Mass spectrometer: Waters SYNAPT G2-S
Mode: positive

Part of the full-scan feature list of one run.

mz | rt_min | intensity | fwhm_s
621.568 | 0.59 | 1.1e4 | 19
714.724 | 0.59 | 1.1e4 | 19
946.405 | 0.59 | 1.1e4 | 14
710.363 | 0.60 | 2.7e4 | 18
827.753 | 0.60 | 1.8e4 | 22
779.517 | 0.60 | 1.6e4 | 25
779.610 | 0.60 | 1.5e4 | 14
904.408 | 0.60 | 1.5e4 | 20
834.918 | 0.60 | 1.5e4 | 14
845.865 | 0.60 | 1.5e4 | 10
831.584 | 0.60 | 1.4e4 | 15
678.923 | 0.60 | 1.4e4 | 15
621.443 | 0.60 | 1.4e4 | 20
904.323 | 0.60 | 1.2e4 | 9
769.332 | 0.60 | 1.2e4 | 14
769.058 | 0.60 | 1.2e4 | 10
775.354 | 0.60 | 1.2e4 | 12
775.638 | 0.60 | 1.2e4 | 13
705.304 | 0.60 | 1.1e4 | 6
906.438 | 0.60 | 1.1e4 | 11
682.641 | 0.60 | 1.1e4 | 52
918.215 | 0.60 | 9.9e3 | 21
723.727 | 0.60 | 9.1e3 | 6
888.432 | 0.62 | 1.4e4 | 12
776.921 | 0.62 | 1.3e4 | 20
835.364 | 0.62 | 1.2e4 | 7
769.422 | 0.62 | 1.2e4 | 11
723.864 | 0.62 | 1.2e4 | 10
993.701 | 0.62 | 1.1e4 | 12
896.372 | 0.62 | 9.5e3 | 24
857.467 | 0.64 | 1.7e4 | 14
774.537 | 0.64 | 1.5e4 | 10
775.567 | 0.64 | 1.5e4 | 12
952.408 | 0.64 | 1.4e4 | 27
918.488 | 0.64 | 1.3e4 | 15
864.432 | 0.64 | 1.2e4 | 15
842.457 | 0.64 | 1.1e4 | 7
835.225 | 0.64 | 1.1e4 | 13
918.123 | 0.64 | 1.1e4 | 18
831.915 | 0.64 | 1.0e4 | 7
776.527 | 0.64 | 1.0e4 | 24
834.999 | 0.67 | 1.5e4 | 10
792.577 | 0.67 | 1.4e4 | 10
835.150 | 0.69 | 1.0e4 | 13
791.737 | 0.69 | 9.5e3 | 8
772.535 | 0.71 | 1.5e4 | 37
740.601 | 0.71 | 1.1e4 | 43
718.572 | 0.72 | 9.0e3 | 21
484.740 | 0.72 | 8.5e3 | 49
680.645 | 0.72 | 7.9e3 | 33
474.687 | 0.72 | 7.6e3 | 52
318.802 | 0.72 | 7.3e3 | 36
920.399 | 0.74 | 9.5e3 | 21
750.501 | 0.74 | 9.5e3 | 14
758.570 | 0.74 | 8.7e3 | 11
918.400 | 0.76 | 1.4e4 | 12
866.421 | 0.76 | 9.7e3 | 5
834.992 | 0.76 | 9.0e3 | 11
622.686 | 0.76 | 7.6e3 | 55
858.511 | 0.78 | 1.0e4 | 16
918.307 | 0.78 | 8.0e3 | 26
556.673 | 0.78 | 6.2e3 | 57
890.447 | 0.79 | 9.3e3 | 17
418.745 | 0.79 | 6.5e3 | 42
260.845 | 0.79 | 5.6e3 | 52
856.515 | 0.83 | 1.0e4 | 21
714.578 | 0.83 | 1.0e4 | 38
796.562 | 0.85 | 8.7e3 | 19
790.507 | 0.85 | 8.4e3 | 17
892.438 | 0.85 | 7.6e3 | 18
922.391 | 0.85 | 6.9e3 | 7
838.453 | 0.85 | 6.7e3 | 15
798.556 | 0.86 | 1.2e4 | 27
833.139 | 0.86 | 7.4e3 | 7
896.288 | 0.86 | 7.2e3 | 9
382.767 | 0.86 | 5.1e3 | 26
779.609 | 0.88 | 9.7e3 | 19
846.444 | 0.88 | 7.4e3 | 13
784.447 | 0.90 | 7.9e3 | 18
844.428 | 0.90 | 7.3e3 | 7
614.631 | 0.90 | 5.8e3 | 26
705.140 | 0.90 | 5.6e3 | 6
714.560 | 0.91 | 1.5e4 | 30
706.521 | 0.91 | 8.3e3 | 25
746.502 | 0.91 | 6.7e3 | 10
831.552 | 0.91 | 6.2e3 | 7
950.484 | 0.91 | 6.0e3 | 16
714.641 | 0.91 | 5.9e3 | 19
800.553 | 0.93 | 7.9e3 | 6
750.513 | 0.93 | 6.5e3 | 20
834.492 | 0.95 | 8.0e3 | 22
660.613 | 0.98 | 6.9e3 | 30
784.567 | 0.98 | 6.3e3 | 8
842.445 | 1.00 | 8.9e3 | 28
858.481 | 1.00 | 7.0e3 | 12
896.445 | 1.00 | 6.1e3 | 21
845.440 | 1.02 | 6.3e3 | 8
832.081 | 1.02 | 6.1e3 | 8
775.567 | 1.02 | 6.0e3 | 4
832.558 | 1.02 | 6.0e3 | 9
650.602 | 1.02 | 4.4e3 | 5
264.852 | 1.02 | 4.4e3 | 52
794.512 | 1.03 | 7.3e3 | 19
708.515 | 1.03 | 5.8e3 | 14
918.215 | 1.03 | 5.8e3 | 21
848.448 | 1.05 | 7.5e3 | 16
738.601 | 1.05 | 5.4e3 | 15
808.523 | 1.05 | 5.2e3 | 12
761.586 | 1.05 | 4.6e3 | 13
748.511 | 1.07 | 7.7e3 | 32
238.863 | 1.07 | 4.3e3 | 18
828.757 | 1.09 | 8.2e3 | 19
742.601 | 1.09 | 6.7e3 | 16
779.515 | 1.10 | 6.7e3 | 12
854.475 | 1.10 | 6.2e3 | 12
936.470 | 1.10 | 5.4e3 | 13
896.367 | 1.10 | 5.0e3 | 8
602.655 | 1.10 | 4.4e3 | 18
440.725 | 1.10 | 4.3e3 | 19
716.573 | 1.14 | 8.2e3 | 41
679.210 | 1.14 | 5.5e3 | 11
708.556 | 1.14 | 4.4e3 | 8
268.104 | 1.14 | 4.4e3 | 50
866.424 | 1.16 | 7.5e3 | 12
770.507 | 1.16 | 5.4e3 | 34
766.526 | 1.17 | 6.9e3 | 14
694.629 | 1.17 | 5.3e3 | 15
542.745 | 1.17 | 4.1e3 | 5
718.568 | 1.19 | 6.5e3 | 10
836.497 | 1.19 | 5.7e3 | 13
844.447 | 1.21 | 5.7e3 | 7
798.539 | 1.22 | 4.7e3 | 13
320.800 | 1.22 | 4.4e3 | 8
794.541 | 1.24 | 4.5e3 | 22
778.444 | 1.24 | 4.1e3 | 10
897.150 | 1.24 | 4.1e3 | 8
952.406 | 1.26 | 6.2e3 | 30
860.498 | 1.26 | 5.6e3 | 7
792.244 | 1.26 | 5.0e3 | 6
924.400 | 1.26 | 4.1e3 | 8
740.604 | 1.29 | 5.8e3 | 11
428.700 | 1.29 | 4.1e3 | 43
750.509 | 1.31 | 6.2e3 | 9
832.265 | 1.31 | 4.6e3 | 9
756.553 | 1.33 | 6.7e3 | 8
775.494 | 1.33 | 4.4e3 | 21
906.442 | 1.33 | 4.3e3 | 8
690.554 | 1.34 | 5.6e3 | 34
616.671 | 1.34 | 5.0e3 | 42
896.456 | 1.34 | 4.8e3 | 9
796.539 | 1.34 | 4.4e3 | 4
318.791 | 1.34 | 3.4e3 | 39
652.597 | 1.36 | 6.0e3 | 12
856.478 | 1.36 | 5.5e3 | 13
723.797 | 1.36 | 4.3e3 | 9
792.407 | 1.36 | 4.2e3 | 10
993.696 | 1.36 | 4.2e3 | 8
796.512 | 1.38 | 7.6e3 | 17
746.513 | 1.38 | 4.3e3 | 5
834.489 | 1.38 | 3.8e3 | 12
993.498 | 1.38 | 3.3e3 | 4
776.921 | 1.40 | 6.5e3 | 56
320.801 | 1.40 | 3.9e3 | 11
182.903 | 1.40 | 3.8e3 | 9
267.059 | 1.40 | 3.5e3 | 24
390.799 | 1.40 | 3.3e3 | 9
777.054 | 1.41 | 5.9e3 | 11
718.573 | 1.41 | 5.5e3 | 35
714.723 | 1.41 | 4.7e3 | 9
746.497 | 1.41 | 4.1e3 | 10
460.715 | 1.41 | 3.9e3 | 14
779.615 | 1.45 | 6.9e3 | 6
916.461 | 1.47 | 5.2e3 | 10
776.851 | 1.47 | 4.9e3 | 19
426.781 | 1.47 | 4.1e3 | 8
788.504 | 1.48 | 4.9e3 | 11
792.506 | 1.48 | 4.0e3 | 11
546.787 | 1.50 | 3.3e3 | 14
478.771 | 1.50 | 3.1e3 | 8
740.604 | 1.53 | 4.9e3 | 13
778.528 | 1.53 | 3.7e3 | 6
734.548 | 1.55 | 4.3e3 | 8
469.330 | 1.57 | 3.3e3 | 8
316.794 | 1.57 | 3.3e3 | 19
414.269 | 1.57 | 2.9e3 | 13
706.521 | 1.60 | 4.4e3 | 24
376.751 | 1.60 | 4.3e3 | 21
784.441 | 1.60 | 3.5e3 | 8
476.702 | 1.60 | 3.5e3 | 6
777.118 | 1.62 | 5.3e3 | 13
952.399 | 1.62 | 3.9e3 | 18
904.498 | 1.62 | 3.6e3 | 5
798.539 | 1.64 | 5.0e3 | 10
652.597 | 1.64 | 4.3e3 | 18
590.647 | 1.64 | 3.7e3 | 25
418.742 | 1.64 | 3.5e3 | 16
714.727 | 1.64 | 3.5e3 | 10
896.445 | 1.65 | 4.5e3 | 9
834.921 | 1.65 | 3.7e3 | 16
798.557 | 1.67 | 7.6e3 | 9
714.561 | 1.67 | 5.9e3 | 18
679.065 | 1.67 | 3.9e3 | 15
692.550 | 1.69 | 4.7e3 | 16
750.555 | 1.69 | 4.2e3 | 12
832.268 | 1.69 | 3.8e3 | 18
800.553 | 1.69 | 3.6e3 | 8
714.640 | 1.71 | 4.9e3 | 19
714.572 | 1.71 | 4.4e3 | 10
614.629 | 1.71 | 4.3e3 | 29
710.558 | 1.71 | 3.5e3 | 9
217.104 | 1.71 | 3.1e3 | 12
777.056 | 1.76 | 4.5e3 | 9
308.838 | 1.76 | 2.8e3 | 10
827.924 | 1.78 | 6.4e3 | 11
780.549 | 1.79 | 5.4e3 | 26
594.638 | 1.79 | 4.1e3 | 17
791.907 | 1.79 | 3.0e3 | 9
768.514 | 1.81 | 4.5e3 | 11
608.612 | 1.81 | 3.3e3 | 7
448.706 | 1.81 | 3.3e3 | 19
832.343 | 1.81 | 3.3e3 | 11
950.408 | 1.81 | 3.3e3 | 9
730.547 | 1.83 | 4.6e3 | 10
776.987 | 1.83 | 3.8e3 | 10
316.825 | 1.83 | 3.3e3 | 8
516.726 | 1.84 | 3.6e3 | 8
716.573 | 1.84 | 3.5e3 | 7
993.700 | 1.86 | 3.6e3 | 6
217.104 | 1.86 | 3.1e3 | 7
312.856 | 1.86 | 2.9e3 | 10
240.852 | 1.88 | 3.1e3 | 18
